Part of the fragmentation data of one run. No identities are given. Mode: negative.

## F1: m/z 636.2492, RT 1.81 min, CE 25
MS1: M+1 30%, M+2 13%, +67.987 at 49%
(93.864 | 4)
(106.979 | 4)
(144.886 | 4)
(196.036 | 10)
(214.047 | 6)
(226.794 | 11)
(282.275 | 4)
(303.231 | 100)
(500.274 | 75)
(568.260 | 19)

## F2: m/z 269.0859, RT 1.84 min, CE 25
(89.023 | 100)
(132.977 | 7)
(156.928 | 5)
(223.017 | 4)
(225.185 | 4)
(225.219 | 8)
(230.751 | 4)
(238.989 | 4)
(260.917 | 4)

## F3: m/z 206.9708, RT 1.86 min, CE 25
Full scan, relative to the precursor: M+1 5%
(118.991 | 16)
(121.028 | 2)
(162.981 | 100)
(206.971 | 44)

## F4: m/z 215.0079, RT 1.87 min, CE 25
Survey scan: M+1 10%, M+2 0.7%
(215.008 | 100)
(215.057 | 1)

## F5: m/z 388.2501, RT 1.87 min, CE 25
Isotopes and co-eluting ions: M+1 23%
(97.061 | 1)
(97.067 | 1)
(174.954 | 2)
(187.919 | 1)
(227.063 | 3)
(233.786 | 1)
(388.250 | 100)

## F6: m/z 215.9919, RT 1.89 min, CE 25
(144.007 | 2)
(215.992 | 100)

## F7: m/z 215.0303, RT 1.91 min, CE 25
(214.958 | 1)
(215.008 | 100)
(215.047 | 1)
(215.056 | 1)
(215.126 | 1)

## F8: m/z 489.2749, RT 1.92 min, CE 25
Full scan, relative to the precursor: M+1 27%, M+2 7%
(283.108 | 100)
(489.277 | 6)

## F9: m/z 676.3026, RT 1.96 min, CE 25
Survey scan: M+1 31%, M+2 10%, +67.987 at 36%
(96.958 | 3)
(112.984 | 100)
(167.062 | 2)
(180.971 | 5)
(255.232 | 3)
(278.959 | 2)
(327.232 | 2)
(616.322 | 3)

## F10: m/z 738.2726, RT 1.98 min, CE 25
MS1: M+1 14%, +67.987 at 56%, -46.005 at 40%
(146.959 | 6)
(174.954 | 100)
(242.942 | 11)
(481.892 | 2)

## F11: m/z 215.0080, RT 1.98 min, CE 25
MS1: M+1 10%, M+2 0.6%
(214.959 | 1)
(214.969 | 1)
(215.008 | 100)
(215.057 | 1)
(215.127 | 1)

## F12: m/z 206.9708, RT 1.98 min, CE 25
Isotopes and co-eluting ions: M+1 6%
(118.991 | 16)
(162.981 | 100)
(206.971 | 47)

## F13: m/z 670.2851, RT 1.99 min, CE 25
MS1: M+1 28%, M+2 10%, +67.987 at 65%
(146.959 | 25)
(174.954 | 100)

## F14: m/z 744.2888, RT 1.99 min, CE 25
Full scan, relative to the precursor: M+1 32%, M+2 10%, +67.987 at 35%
(112.984 | 100)
(163.045 | 2)
(180.911 | 4)
(180.971 | 11)
(248.898 | 19)
(248.958 | 7)
(401.768 | 2)

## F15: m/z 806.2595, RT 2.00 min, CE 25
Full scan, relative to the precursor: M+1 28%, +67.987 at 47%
(87.042 | 3)
(112.984 | 3)
(146.959 | 5)
(170.120 | 3)
(174.954 | 100)
(226.803 | 8)
(242.941 | 36)
(310.928 | 6)
(521.178 | 6)

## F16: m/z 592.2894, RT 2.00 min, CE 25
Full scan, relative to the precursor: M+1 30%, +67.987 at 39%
(96.958 | 100)
(255.230 | 2)
(306.249 | 2)
(307.253 | 3)
(327.230 | 6)
(524.272 | 3)
(532.328 | 3)

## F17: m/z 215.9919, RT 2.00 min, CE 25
(144.007 | 2)
(215.992 | 100)

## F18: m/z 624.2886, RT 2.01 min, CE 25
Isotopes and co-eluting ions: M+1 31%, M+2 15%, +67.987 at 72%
(93.884 | 16)
(95.042 | 17)
(101.023 | 69)
(110.935 | 15)
(125.166 | 16)
(128.958 | 100)
(248.992 | 18)
(255.231 | 68)
(354.284 | 17)
(385.132 | 19)
(480.306 | 84)
(564.329 | 21)

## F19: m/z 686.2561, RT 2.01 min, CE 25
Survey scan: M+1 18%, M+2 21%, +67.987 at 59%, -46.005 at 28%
(96.958 | 23)
(102.947 | 33)
(104.985 | 6)
(145.940 | 5)
(146.937 | 100)
(164.925 | 5)
(164.946 | 10)
(168.021 | 6)
(190.926 | 46)
(207.866 | 5)
(230.915 | 7)
(342.002 | 15)
(343.005 | 7)
(536.239 | 32)
(537.241 | 10)
(580.232 | 46)
(581.235 | 10)
(626.235 | 27)

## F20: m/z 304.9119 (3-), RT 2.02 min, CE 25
(98.264 | 2)
(146.959 | 8)
(158.976 | 4)
(174.954 | 100)
(248.919 | 2)
(301.542 | 5)
(304.912 | 11)

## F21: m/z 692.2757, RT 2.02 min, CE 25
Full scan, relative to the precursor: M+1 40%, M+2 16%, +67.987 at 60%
(102.955 | 4)
(112.984 | 100)
(128.957 | 6)
(160.000 | 3)
(171.101 | 8)
(255.230 | 5)
(480.307 | 7)
(514.383 | 4)
(646.217 | 4)

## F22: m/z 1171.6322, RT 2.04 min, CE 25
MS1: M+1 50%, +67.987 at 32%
(110.931 | 3)
(112.984 | 100)
(180.971 | 9)
(220.173 | 3)
(227.228 | 3)
(227.253 | 8)
(255.232 | 3)
(336.114 | 3)
(480.306 | 9)
(630.236 | 4)
(908.951 | 3)
(1077.854 | 3)

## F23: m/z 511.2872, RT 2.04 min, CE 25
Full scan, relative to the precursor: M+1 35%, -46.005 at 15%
(84.983 | 39)
(95.937 | 33)
(131.105 | 48)
(295.773 | 41)
(299.237 | 45)
(301.106 | 36)
(303.232 | 100)

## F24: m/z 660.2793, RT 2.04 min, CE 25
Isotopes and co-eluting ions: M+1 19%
(96.958 | 100)
(110.927 | 4)
(136.930 | 4)
(164.925 | 25)
(164.945 | 53)
(213.238 | 3)
(226.771 | 8)
(358.025 | 3)

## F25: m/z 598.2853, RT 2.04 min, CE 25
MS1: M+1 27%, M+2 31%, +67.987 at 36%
(102.955 | 100)
(109.093 | 7)
(337.652 | 8)
(376.761 | 7)

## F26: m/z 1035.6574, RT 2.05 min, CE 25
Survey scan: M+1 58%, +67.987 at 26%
(224.068 | 2)
(255.231 | 39)
(480.306 | 100)
(540.328 | 7)

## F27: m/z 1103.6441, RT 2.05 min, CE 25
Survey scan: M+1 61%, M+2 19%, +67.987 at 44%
(112.984 | 100)
(255.231 | 10)
(480.307 | 17)

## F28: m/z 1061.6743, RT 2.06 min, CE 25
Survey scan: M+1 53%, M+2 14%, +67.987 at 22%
(99.893 | 3)
(224.067 | 4)
(255.231 | 39)
(280.007 | 3)
(281.246 | 81)
(368.165 | 3)
(480.306 | 99)
(506.322 | 100)
(540.326 | 7)
(566.340 | 7)

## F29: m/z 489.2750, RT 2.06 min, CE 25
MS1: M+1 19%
(227.123 | 5)
(227.148 | 5)
(283.108 | 100)
(287.290 | 3)

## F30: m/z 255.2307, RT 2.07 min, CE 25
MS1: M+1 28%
(92.906 | 2)
(158.949 | 3)
(186.927 | 7)
(193.960 | 4)
(208.933 | 2)
(208.968 | 7)
(211.135 | 2)
(211.166 | 2)
(255.231 | 100)

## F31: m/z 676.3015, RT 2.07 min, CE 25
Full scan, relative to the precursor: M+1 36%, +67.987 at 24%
(110.974 | 2)
(112.984 | 100)
(180.971 | 8)
(480.303 | 3)

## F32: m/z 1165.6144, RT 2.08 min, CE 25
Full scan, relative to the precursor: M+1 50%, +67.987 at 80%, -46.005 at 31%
(146.959 | 22)
(174.954 | 100)
(226.978 | 11)
(237.976 | 3)
(708.117 | 4)

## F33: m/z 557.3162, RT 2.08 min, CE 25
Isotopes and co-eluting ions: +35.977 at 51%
(144.884 | 26)
(237.758 | 23)
(265.241 | 23)
(331.263 | 44)
(332.264 | 100)
(393.156 | 31)
(507.324 | 33)
(515.088 | 29)

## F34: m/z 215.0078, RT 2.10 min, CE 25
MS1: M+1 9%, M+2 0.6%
(214.958 | 1)
(215.008 | 100)

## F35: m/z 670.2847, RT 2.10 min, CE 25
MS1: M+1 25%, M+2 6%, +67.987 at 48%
(146.959 | 23)
(174.954 | 100)

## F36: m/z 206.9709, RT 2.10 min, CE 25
(118.991 | 15)
(162.981 | 100)
(206.971 | 46)

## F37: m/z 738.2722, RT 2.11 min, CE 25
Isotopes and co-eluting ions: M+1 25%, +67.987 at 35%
(146.959 | 7)
(174.954 | 100)
(242.941 | 11)

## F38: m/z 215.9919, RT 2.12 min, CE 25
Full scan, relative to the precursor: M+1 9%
(144.007 | 2)
(215.991 | 100)

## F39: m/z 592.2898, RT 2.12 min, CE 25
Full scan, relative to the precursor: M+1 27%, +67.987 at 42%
(79.956 | 3)
(96.958 | 100)
(224.066 | 2)
(255.230 | 2)
(307.262 | 19)
(532.336 | 9)

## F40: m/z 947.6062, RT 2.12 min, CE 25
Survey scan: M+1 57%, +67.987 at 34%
(196.036 | 5)
(255.231 | 75)
(452.275 | 100)

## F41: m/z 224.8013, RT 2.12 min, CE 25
(126.903 | 7)
(224.801 | 100)

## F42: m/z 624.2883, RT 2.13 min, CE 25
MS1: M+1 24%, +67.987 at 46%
(101.022 | 83)
(102.955 | 20)
(126.904 | 11)
(128.958 | 100)
(227.115 | 14)
(227.136 | 13)
(255.231 | 52)
(351.378 | 9)
(480.307 | 94)
(564.331 | 12)

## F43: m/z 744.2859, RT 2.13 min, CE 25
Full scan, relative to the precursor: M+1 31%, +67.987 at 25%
(112.984 | 100)
(124.830 | 2)
(132.895 | 3)
(180.910 | 5)
(180.971 | 9)
(231.225 | 3)
(248.872 | 3)
(248.897 | 16)
(248.958 | 5)
(423.046 | 3)

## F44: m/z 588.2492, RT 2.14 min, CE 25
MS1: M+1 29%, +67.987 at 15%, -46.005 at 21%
(110.922 | 2)
(112.983 | 5)
(168.023 | 2)
(170.080 | 2)
(190.943 | 3)
(196.036 | 16)
(224.066 | 8)
(227.169 | 7)
(234.888 | 2)
(236.032 | 2)
(255.231 | 50)
(303.230 | 44)
(349.958 | 3)
(376.767 | 2)
(452.275 | 100)
(474.244 | 3)
(520.256 | 22)
(528.304 | 18)

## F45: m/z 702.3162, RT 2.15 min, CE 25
(112.984 | 100)
(180.971 | 9)
(332.935 | 3)
(561.639 | 3)

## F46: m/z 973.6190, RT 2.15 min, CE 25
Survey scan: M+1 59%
(196.036 | 6)
(255.231 | 65)
(281.247 | 14)
(288.849 | 2)
(452.275 | 100)
(478.289 | 11)
(488.019 | 2)
(534.570 | 2)
(965.489 | 3)

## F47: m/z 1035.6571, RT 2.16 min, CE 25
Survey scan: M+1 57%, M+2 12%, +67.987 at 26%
(224.068 | 4)
(255.231 | 38)
(480.306 | 100)
(540.327 | 8)

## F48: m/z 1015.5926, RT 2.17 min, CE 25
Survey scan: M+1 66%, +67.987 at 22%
(196.036 | 4)
(255.231 | 33)
(452.275 | 100)
(520.260 | 17)
(888.729 | 2)

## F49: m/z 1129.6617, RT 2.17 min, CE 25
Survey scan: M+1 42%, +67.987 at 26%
(112.984 | 100)
(322.924 | 7)
(525.129 | 9)
(600.344 | 8)
(964.144 | 10)
(1054.143 | 9)

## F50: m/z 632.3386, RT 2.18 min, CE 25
(110.924 | 16)
(112.984 | 20)
(144.878 | 16)
(169.085 | 42)
(171.101 | 27)
(196.036 | 25)
(211.996 | 13)
(226.842 | 26)
(255.230 | 100)
(362.791 | 17)
(385.186 | 17)
(452.276 | 92)
(629.791 | 14)

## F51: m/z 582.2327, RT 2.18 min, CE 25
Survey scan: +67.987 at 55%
(100.986 | 4)
(196.036 | 17)
(223.961 | 5)
(279.988 | 11)
(297.999 | 38)
(375.158 | 8)
(400.235 | 4)
(419.148 | 7)
(490.221 | 9)
(536.226 | 100)
(538.244 | 6)

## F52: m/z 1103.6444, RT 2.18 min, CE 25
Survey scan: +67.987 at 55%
(112.984 | 100)
(255.231 | 13)
(297.996 | 8)
(305.230 | 5)
(480.304 | 16)
(526.337 | 6)
(536.226 | 24)
(1027.202 | 6)

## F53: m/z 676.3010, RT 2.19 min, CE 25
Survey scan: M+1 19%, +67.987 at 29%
(112.984 | 100)
(180.971 | 8)
(480.305 | 3)
(562.245 | 5)

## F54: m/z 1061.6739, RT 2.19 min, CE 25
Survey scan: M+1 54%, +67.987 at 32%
(110.924 | 3)
(169.840 | 3)
(224.068 | 8)
(255.231 | 34)
(261.951 | 4)
(281.246 | 44)
(394.239 | 3)
(462.073 | 3)
(480.307 | 88)
(480.373 | 3)
(506.236 | 6)
(506.321 | 100)
(566.344 | 6)
(767.666 | 4)
(893.099 | 3)

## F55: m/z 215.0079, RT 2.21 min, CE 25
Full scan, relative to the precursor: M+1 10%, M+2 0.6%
(215.008 | 100)
(215.047 | 1)
(215.057 | 1)

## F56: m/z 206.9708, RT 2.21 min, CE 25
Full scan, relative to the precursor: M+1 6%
(118.991 | 14)
(162.981 | 100)
(206.971 | 47)

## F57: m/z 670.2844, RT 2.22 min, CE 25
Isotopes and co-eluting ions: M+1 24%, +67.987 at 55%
(146.959 | 24)
(174.954 | 100)
(670.282 | 2)

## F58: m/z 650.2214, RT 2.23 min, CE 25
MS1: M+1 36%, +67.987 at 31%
(128.958 | 9)
(167.862 | 6)
(187.096 | 10)
(194.845 | 6)
(203.046 | 5)
(236.946 | 8)
(255.231 | 8)
(297.998 | 9)
(304.935 | 11)
(325.994 | 25)
(385.188 | 18)
(536.226 | 100)
(588.361 | 7)
(604.217 | 11)

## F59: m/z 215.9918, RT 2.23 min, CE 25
(144.007 | 2)
(215.992 | 100)

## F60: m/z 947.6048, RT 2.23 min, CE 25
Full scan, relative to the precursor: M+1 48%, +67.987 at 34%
(196.036 | 6)
(255.231 | 81)
(452.275 | 100)

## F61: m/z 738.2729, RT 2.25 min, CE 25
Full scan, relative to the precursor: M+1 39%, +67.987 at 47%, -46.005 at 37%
(110.920 | 4)
(144.907 | 3)
(146.959 | 6)
(174.954 | 100)
(180.045 | 3)
(242.941 | 9)
(296.899 | 3)
(528.911 | 3)

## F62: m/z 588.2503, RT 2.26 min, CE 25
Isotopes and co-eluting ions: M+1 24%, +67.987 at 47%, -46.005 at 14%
(112.984 | 4)
(196.036 | 20)
(255.231 | 51)
(303.232 | 28)
(452.275 | 100)
(474.248 | 6)
(520.253 | 26)
(528.302 | 10)
(544.212 | 5)

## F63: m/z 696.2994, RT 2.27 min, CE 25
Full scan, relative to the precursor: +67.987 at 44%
(102.130 | 4)
(146.959 | 29)
(174.954 | 100)
(196.036 | 7)
(205.042 | 4)
(255.230 | 12)
(285.246 | 4)
(452.273 | 15)
(472.944 | 4)

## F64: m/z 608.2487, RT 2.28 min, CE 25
(112.984 | 100)
(155.907 | 2)
(164.926 | 3)
(196.036 | 11)
(223.962 | 4)
(226.809 | 6)
(255.231 | 4)
(279.988 | 7)
(297.999 | 37)
(401.174 | 9)
(445.164 | 6)
(516.237 | 8)
(562.242 | 86)

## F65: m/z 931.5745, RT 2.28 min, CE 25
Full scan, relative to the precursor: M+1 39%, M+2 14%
(118.151 | 7)
(174.955 | 10)
(255.231 | 80)
(281.247 | 82)
(452.275 | 84)
(478.293 | 100)
(530.549 | 9)

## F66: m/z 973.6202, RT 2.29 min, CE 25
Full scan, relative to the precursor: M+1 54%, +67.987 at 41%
(110.919 | 4)
(119.966 | 3)
(125.033 | 3)
(168.021 | 4)
(196.037 | 10)
(255.231 | 35)
(281.246 | 87)
(389.846 | 3)
(452.274 | 41)
(478.290 | 100)
(866.440 | 3)

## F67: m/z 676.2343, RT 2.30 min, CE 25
(96.958 | 3)
(110.974 | 4)
(112.984 | 92)
(174.953 | 4)
(180.971 | 7)
(196.037 | 5)
(236.946 | 8)
(253.801 | 3)
(279.988 | 7)
(297.998 | 14)
(304.932 | 7)
(314.919 | 3)
(325.993 | 22)
(365.983 | 7)
(411.203 | 18)
(480.302 | 5)
(562.243 | 100)
(630.230 | 14)

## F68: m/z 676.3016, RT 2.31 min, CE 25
(112.984 | 97)
(174.953 | 6)
(180.971 | 10)
(196.036 | 6)
(226.841 | 8)
(236.946 | 10)
(279.988 | 6)
(297.999 | 13)
(304.933 | 9)
(325.994 | 30)
(365.980 | 5)
(411.204 | 17)
(445.159 | 4)
(480.307 | 3)
(516.235 | 7)
(562.143 | 4)
(562.243 | 100)
(630.234 | 15)

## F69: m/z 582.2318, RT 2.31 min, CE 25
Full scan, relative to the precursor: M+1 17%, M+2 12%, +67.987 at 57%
(76.944 | 8)
(164.925 | 8)
(255.230 | 10)
(297.998 | 40)
(458.257 | 10)
(536.224 | 100)

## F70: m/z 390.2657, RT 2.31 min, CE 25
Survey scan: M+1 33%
(108.977 | 2)
(174.955 | 4)
(390.266 | 100)

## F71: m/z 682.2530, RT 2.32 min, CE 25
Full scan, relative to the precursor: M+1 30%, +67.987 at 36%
(110.974 | 5)
(112.984 | 16)
(159.101 | 6)
(186.927 | 8)
(196.036 | 9)
(255.230 | 6)
(281.246 | 58)
(297.905 | 4)
(349.233 | 4)
(353.932 | 6)
(371.943 | 8)
(397.923 | 4)
(478.291 | 100)
(521.180 | 4)
(546.274 | 25)
(614.265 | 7)
(622.406 | 4)
(636.189 | 5)

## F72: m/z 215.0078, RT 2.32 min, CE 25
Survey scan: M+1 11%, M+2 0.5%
(214.959 | 1)
(215.008 | 100)
(215.047 | 1)
(215.057 | 1)
(215.127 | 1)

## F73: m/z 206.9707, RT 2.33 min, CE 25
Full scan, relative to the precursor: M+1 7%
(118.991 | 15)
(162.981 | 100)
(206.971 | 44)

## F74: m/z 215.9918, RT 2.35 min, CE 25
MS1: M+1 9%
(144.007 | 2)
(215.992 | 100)

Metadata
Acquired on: Thermo Q Exactive Plus Orbitrap
Method: negative mode, reversed phase C18
Run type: pooled QC
Sample: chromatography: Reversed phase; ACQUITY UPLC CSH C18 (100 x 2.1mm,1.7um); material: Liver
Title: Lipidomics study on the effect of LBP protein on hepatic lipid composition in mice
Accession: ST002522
